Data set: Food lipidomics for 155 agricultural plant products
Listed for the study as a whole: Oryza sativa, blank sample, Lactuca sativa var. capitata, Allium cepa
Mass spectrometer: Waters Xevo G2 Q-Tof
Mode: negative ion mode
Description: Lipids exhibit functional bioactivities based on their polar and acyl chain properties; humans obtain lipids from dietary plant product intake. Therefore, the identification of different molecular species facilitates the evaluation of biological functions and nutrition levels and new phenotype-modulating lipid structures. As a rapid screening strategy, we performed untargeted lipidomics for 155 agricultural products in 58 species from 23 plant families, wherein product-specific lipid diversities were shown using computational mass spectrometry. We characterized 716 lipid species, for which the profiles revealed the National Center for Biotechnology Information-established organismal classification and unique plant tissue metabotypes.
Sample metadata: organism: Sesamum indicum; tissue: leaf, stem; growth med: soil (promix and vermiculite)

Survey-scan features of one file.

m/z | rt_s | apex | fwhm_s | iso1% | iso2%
195.810 | 438 | 6.8e2 | 1 | - | -
187.938 | 438 | 2.2e2 | 3 | - | -
146.884 | 438 | 1.3e2 | 3 | - | -
804.576 | 439 | 1.3e2 | 1 | - | -
144.874 | 439 | 5.0e2 | 3 | - | -
696.458 | 439 | 1.2e2 | 2 | - | -
650.540 | 439 | 2.6e2 | 2 | - | -
221.840 | 439 | 2.3e2 | 5 | - | -
589.541 | 440 | 5.4e2 | 3 | - | -
293.173 | 440 | 2.2e2 | 2 | - | -
1423.976 | 440 | 4.2e2 | 2 | - | -
669.453 | 440 | 3.6e2 | 3 | - | -
191.017 | 440 | 2.2e2 | 4 | - | -
144.921 | 440 | 1.6e2 | 2 | - | -
930.751 | 440 | 5.6e2 | 6 | 48 | -
921.709 | 440 | 3.6e2 | 1 | - | -
134.890 | 440 | 1.9e2 | 3 | - | -
139.006 | 440 | 1.3e2 | 1 | - | -
561.530 | 440 | 6.3e2 | 7 | - | -
919.711 | 440 | 2.0e2 | 3 | - | -
670.446 | 440 | 1.4e2 | 2 | - | -
573.528 | 441 | 5.1e2 | 4 | - | -
671.469 | 441 | 4.8e2 | 6 | 56 | -
693.453 | 441 | 3.5e2 | 4 | - | -
199.804 | 441 | 2.9e2 | 4 | - | -
148.049 | 441 | 1.9e2 | 5 | - | -
200.859 | 441 | 1.5e2 | 4 | - | -
318.720 | 441 | 1.7e2 | 2 | - | -
430.625 | 441 | 1.7e2 | 3 | - | -
137.010 | 441 | 1.4e2 | 3 | - | -
695.464 | 442 | 3.2e2 | 4 | - | -
938.556 | 442 | 2.2e2 | 2 | - | -
159.978 | 442 | 2.0e2 | 3 | - | -
1401.964 | 442 | 1.4e2 | 2 | - | -
508.517 | 442 | 6.1e2 | 3 | - | -
134.035 | 442 | 2.3e2 | 4 | - | -
111.012 | 442 | 2.1e2 | 4 | - | -
106.038 | 442 | 1.9e2 | 2 | - | -
910.714 | 442 | 2.7e2 | 3 | - | -
180.836 | 442 | 6.2e2 | 3 | - | -
219.847 | 442 | 4.8e2 | 2 | - | -
1399.952 | 443 | 2.0e2 | 4 | - | -
160.842 | 443 | 1.7e2 | 2 | - | -
299.200 | 443 | 6.0e2 | 4 | - | -
508.511 | 443 | 4.1e2 | 2 | - | -
195.813 | 443 | 2.9e2 | 2 | - | -
116.925 | 443 | 1.5e2 | 2 | - | -
1065.842 | 443 | 2.5e2 | 4 | - | -
130.041 | 443 | 2.2e2 | 3 | - | -
574.526 | 443 | 1.9e2 | 4 | - | -
1426.990 | 443 | 1.9e2 | 2 | - | -
320.714 | 444 | 3.1e2 | 2 | - | -
156.983 | 444 | 1.5e2 | 2 | - | -
673.569 | 444 | 1.4e2 | 1 | - | -
144.920 | 444 | 1.3e2 | 3 | - | -
199.806 | 444 | 2.8e2 | 3 | - | -
127.047 | 444 | 2.3e2 | 2 | - | -
121.040 | 444 | 1.3e2 | 2 | - | -
123.060 | 444 | 1.2e2 | 4 | - | -
671.477 | 444 | 3.8e2 | 3 | 54 | -
322.714 | 444 | 2.9e2 | 4 | - | -
970.753 | 444 | 1.4e2 | 2 | - | -
142.883 | 444 | 2.6e2 | 4 | - | -
430.624 | 444 | 2.3e2 | 2 | - | -
941.748 | 444 | 2.2e2 | 2 | - | -
931.741 | 444 | 2.1e2 | 2 | - | -
148.054 | 444 | 2.0e2 | 3 | - | -
112.999 | 444 | 1.2e2 | 2 | - | -
929.752 | 445 | 4.5e2 | 1 | - | -
299.204 | 445 | 3.9e2 | 2 | - | -
693.465 | 445 | 3.4e2 | 3 | - | -
134.891 | 445 | 1.3e2 | 3 | - | -
611.546 | 445 | 4.2e2 | 3 | 55 | -
910.735 | 445 | 4.2e2 | 6 | - | -
111.004 | 445 | 1.6e2 | 2 | - | -
144.880 | 445 | 3.8e2 | 4 | - | -
197.806 | 445 | 3.4e2 | 1 | - | -
693.449 | 445 | 2.9e2 | 2 | - | -
575.537 | 445 | 2.0e2 | 3 | - | -
1451.992 | 445 | 1.5e2 | 2 | - | -
109.042 | 445 | 4.8e2 | 5 | - | -
673.483 | 445 | 3.5e2 | 2 | - | -
671.464 | 446 | 4.2e2 | 2 | 19 | -
101.934 | 446 | 3.9e2 | 3 | - | -
123.056 | 446 | 1.8e2 | 3 | - | -
106.038 | 446 | 1.2e2 | 2 | - | -
938.524 | 446 | 1.4e2 | 3 | - | -
493.507 | 447 | 3.8e2 | 3 | - | -
937.548 | 447 | 2.4e2 | 3 | - | -
493.497 | 447 | 2.9e2 | 4 | - | -
1065.853 | 447 | 2.5e2 | 3 | - | -
191.018 | 447 | 2.2e2 | 2 | - | -
1066.836 | 447 | 2.1e2 | 3 | - | -
219.844 | 447 | 4.6e2 | 4 | - | -
669.444 | 447 | 3.0e2 | 2 | - | -
573.524 | 448 | 5.0e2 | 2 | - | -
664.542 | 448 | 1.5e2 | 2 | - | -
144.883 | 448 | 2.0e2 | 2 | - | -
124.049 | 448 | 4.4e2 | 2 | - | -
159.975 | 448 | 2.7e2 | 4 | - | -
142.880 | 448 | 2.4e2 | 2 | - | -
673.579 | 448 | 1.8e2 | 2 | - | -
199.804 | 448 | 3.1e2 | 3 | - | -
187.945 | 449 | 2.6e2 | 2 | - | -
800.548 | 449 | 1.2e2 | 2 | - | -
911.744 | 449 | 3.0e2 | 2 | - | -
699.500 | 449 | 1.9e2 | 4 | - | -
573.513 | 449 | 4.2e2 | 2 | - | -
121.039 | 449 | 3.0e2 | 2 | - | -
952.513 | 449 | 1.9e2 | 1 | - | -
944.755 | 450 | 4.8e2 | 2 | 22 | -
148.051 | 450 | 1.5e2 | 4 | - | -
573.527 | 450 | 3.6e2 | 2 | - | -
669.454 | 450 | 3.5e2 | 4 | - | -
937.543 | 450 | 2.0e2 | 2 | - | -
160.972 | 450 | 1.9e2 | 1 | - | -
221.846 | 451 | 3.1e2 | 2 | - | -
695.456 | 451 | 3.1e2 | 3 | - | -
1449.965 | 451 | 1.9e2 | 1 | - | -
672.480 | 451 | 1.8e2 | 2 | - | -
111.008 | 451 | 1.7e2 | 3 | - | -
160.841 | 451 | 1.5e2 | 2 | - | -
1452.977 | 451 | 3.3e2 | 2 | - | -
697.486 | 451 | 2.9e2 | 4 | 53 | -
138.019 | 451 | 1.3e2 | 1 | - | -
945.752 | 451 | 3.6e2 | 2 | - | -
826.556 | 451 | 1.9e2 | 2 | - | -
146.963 | 451 | 1.4e2 | 1 | - | -
221.841 | 452 | 3.0e2 | 7 | - | -
191.019 | 452 | 3.0e2 | 1 | - | -
121.028 | 452 | 1.3e2 | 2 | - | -
322.714 | 452 | 2.6e2 | 2 | - | -
142.884 | 452 | 2.5e2 | 3 | - | -
944.763 | 452 | 7.0e2 | 3 | - | -
144.883 | 452 | 4.6e2 | 2 | - | -
162.841 | 452 | 1.9e2 | 1 | - | -
101.935 | 453 | 1.7e2 | 4 | - | -
802.547 | 453 | 1.7e2 | 3 | - | -
521.526 | 453 | 2.6e2 | 2 | - | -
693.447 | 453 | 2.2e2 | 2 | - | -
255.821 | 453 | 1.9e2 | 1 | - | -
945.783 | 453 | 2.9e2 | 3 | - | -
671.448 | 453 | 4.6e2 | 1 | - | -
142.880 | 454 | 3.4e2 | 2 | - | -
573.517 | 454 | 3.7e2 | 2 | - | -
199.797 | 454 | 1.7e2 | 2 | - | -
933.727 | 454 | 3.1e2 | 3 | - | -
699.497 | 454 | 1.9e2 | 1 | - | -
507.510 | 455 | 4.5e2 | 2 | - | -
101.933 | 455 | 2.8e2 | 3 | - | -
200.862 | 455 | 1.7e2 | 1 | - | -
696.470 | 455 | 1.4e2 | 2 | - | -
255.820 | 455 | 2.4e2 | 3 | - | -
671.474 | 455 | 4.7e2 | 4 | 45 | -
144.881 | 455 | 2.2e2 | 2 | - | -
121.043 | 455 | 1.6e2 | 2 | - | -
197.805 | 456 | 4.1e2 | 2 | - | -
219.848 | 456 | 3.1e2 | 2 | - | -
146.967 | 456 | 4.0e2 | 2 | - | -
320.715 | 456 | 3.8e2 | 3 | - | -
939.525 | 456 | 2.8e2 | 2 | - | -
695.476 | 456 | 2.7e2 | 3 | - | -
693.441 | 456 | 2.6e2 | 3 | - | -
746.615 | 456 | 2.2e2 | 2 | - | -
123.058 | 456 | 1.9e2 | 1 | - | -
299.199 | 457 | 7.0e2 | 4 | - | -
180.836 | 457 | 5.9e2 | 2 | - | -
195.811 | 457 | 4.9e2 | 2 | - | -
937.543 | 457 | 2.5e2 | 3 | 67 | -
111.009 | 457 | 1.2e2 | 3 | - | -
673.484 | 457 | 2.6e2 | 2 | - | -
430.626 | 457 | 2.0e2 | 2 | - | -
697.485 | 457 | 2.7e2 | 5 | - | -
107.023 | 457 | 2.1e2 | 3 | - | -
669.440 | 458 | 2.4e2 | 2 | - | -
300.204 | 458 | 2.0e2 | 2 | - | -
130.042 | 458 | 1.6e2 | 7 | - | -
695.467 | 458 | 1.3e2 | 1 | - | -
573.536 | 458 | 3.8e2 | 1 | - | -
144.922 | 458 | 2.0e2 | 3 | - | -
120.054 | 458 | 1.3e2 | 2 | - | -
1525.134 | 458 | 4.0e2 | 2 | - | -
320.722 | 458 | 1.3e2 | 1 | - | -
123.053 | 459 | 4.3e2 | 2 | - | -
698.484 | 459 | 1.7e2 | 2 | - | -
758.458 | 459 | 1.4e2 | 2 | - | -
142.881 | 459 | 3.8e2 | 2 | - | -
573.525 | 459 | 3.2e2 | 3 | - | -
197.808 | 459 | 4.4e2 | 3 | - | -
1517.024 | 459 | 2.1e2 | 1 | - | -
139.006 | 459 | 1.4e2 | 2 | - | -
160.890 | 459 | 1.3e2 | 4 | - | -
693.464 | 460 | 3.6e2 | 1 | - | -
758.458 | 460 | 1.4e2 | 2 | - | -
508.518 | 460 | 5.0e2 | 3 | - | -
602.558 | 460 | 1.9e2 | 3 | - | -
109.045 | 460 | 4.6e2 | 2 | - | -
144.883 | 460 | 3.2e2 | 2 | - | -
320.711 | 460 | 2.1e2 | 2 | - | -
432.624 | 461 | 2.6e2 | 2 | - | -
